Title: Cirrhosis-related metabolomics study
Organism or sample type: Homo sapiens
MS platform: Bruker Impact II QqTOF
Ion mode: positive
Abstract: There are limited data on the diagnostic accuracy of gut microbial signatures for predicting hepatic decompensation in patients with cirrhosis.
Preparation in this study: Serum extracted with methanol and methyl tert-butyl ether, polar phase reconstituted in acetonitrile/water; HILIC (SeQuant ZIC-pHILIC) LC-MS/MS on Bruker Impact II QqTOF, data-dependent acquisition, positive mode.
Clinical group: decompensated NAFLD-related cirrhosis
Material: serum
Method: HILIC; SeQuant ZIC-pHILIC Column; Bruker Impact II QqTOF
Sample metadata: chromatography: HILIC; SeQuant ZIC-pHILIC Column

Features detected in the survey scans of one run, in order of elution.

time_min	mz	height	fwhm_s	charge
5.43	804.558	7.3e2	21	-
5.43	736.506	7.2e2	38	-
5.43	830.571	7.0e2	28	-
5.43	830.374	6.8e2	18	-
5.43	758.362	6.3e2	15	-
5.43	859.594	6.2e2	21	-
5.43	844.590	5.9e2	18	-
5.43	745.518	5.6e2	30	2
5.43	778.037	5.4e2	31	-
5.43	734.178	5.0e2	18	-
5.43	806.957	5.0e2	18	-
5.48	617.261	2.5e3	21	-
5.48	284.116	2.3e3	47	-
5.48	300.142	1.8e3	18	-
5.48	163.097	1.4e3	15	-
5.48	283.110	9.0e2	24	-
5.48	615.283	8.0e2	32	-
5.48	883.403	8.0e2	12	-
5.48	809.561	7.6e2	28	-
5.48	877.604	6.5e2	26	-
5.48	144.983	5.7e2	24	-
5.48	862.595	5.6e2	12	-
5.48	317.148	5.5e2	47	-
5.48	871.200	5.4e2	18	-
5.48	894.616	5.0e2	24	-
5.53	631.278	1.9e3	15	-
5.53	836.576	7.5e2	32	-
5.53	492.169	7.2e2	53	-
5.53	782.545	6.6e2	33	-
5.53	636.347	6.2e2	21	-
5.53	702.494	6.0e2	30	-
5.53	794.466	5.9e2	24	-
5.53	909.616	5.3e2	24	-
5.58	746.314	2.7e3	18	-
5.58	464.192	1.8e3	9	-
5.58	743.294	1.6e3	21	1
5.58	766.295	1.1e3	36	2
5.58	618.195	8.9e2	18	-
5.58	345.144	8.3e2	15	-
5.58	466.196	6.2e2	59	-
5.58	900.420	4.3e2	24	-
5.63	626.387	1.9e3	24	-
5.63	428.219	1.7e3	9	-
5.63	195.077	1.5e3	18	-
5.63	509.177	8.3e2	27	-
5.68	266.117	2.6e3	15	-
5.68	220.065	2.5e3	12	-
5.68	766.430	2.1e3	18	-
5.68	894.346	2.0e3	9	-
5.68	616.407	1.6e3	12	-
5.68	895.362	1.5e3	12	-
5.68	940.481	1.2e3	15	-
5.68	752.301	1.2e3	21	-
5.68	804.459	1.1e3	32	1
5.68	592.318	1.0e3	24	1
5.68	945.643	1.0e3	18	-
5.68	969.659	1.0e3	27	1
5.68	807.277	7.6e2	67	1
5.68	823.267	6.1e2	15	-
5.68	843.293	6.0e2	32	-
5.68	791.300	5.6e2	27	-
5.73	253.134	2.6e3	15	-
5.73	642.385	2.0e3	15	1
5.73	481.327	1.3e3	18	-
5.73	971.678	7.1e2	21	-
5.73	761.804	5.5e2	18	-
5.73	446.176	5.3e2	12	-
5.73	508.343	5.1e2	32	-
5.77	764.319	2.8e3	65	1
5.77	654.419	2.4e3	15	-
5.77	546.356	2.1e3	70	-
5.77	525.375	2.1e3	88	-
5.77	518.326	1.8e3	76	-
5.77	512.336	1.8e3	70	1
5.77	167.072	1.7e3	21	-
5.77	825.285	1.6e3	33	1
5.77	478.199	1.5e3	21	-
5.77	482.326	1.4e3	56	-
5.77	156.066	1.2e3	18	-
5.77	510.361	9.6e2	18	-
5.77	184.061	8.6e2	32	-
5.77	597.287	8.5e2	59	-
5.77	926.467	7.7e2	27	-
5.77	786.597	6.8e2	24	1
5.77	526.297	6.4e2	15	-
5.77	500.356	6.2e2	18	-
5.77	705.581	5.3e2	26	-
5.77	840.315	5.0e2	15	-
5.77	87.044	4.8e2	21	-
5.82	809.287	2.8e3	33	1
5.82	521.155	1.2e3	12	-
5.82	121.123	1.2e3	38	-
5.82	166.086	1.0e3	18	-
5.82	597.280	9.6e2	50	-
5.82	602.273	9.3e2	50	-
5.82	772.447	8.8e2	12	-
5.82	637.190	7.9e2	26	-
5.82	795.312	7.5e2	21	-
5.82	263.103	6.7e2	21	-
5.82	820.459	6.4e2	61	-
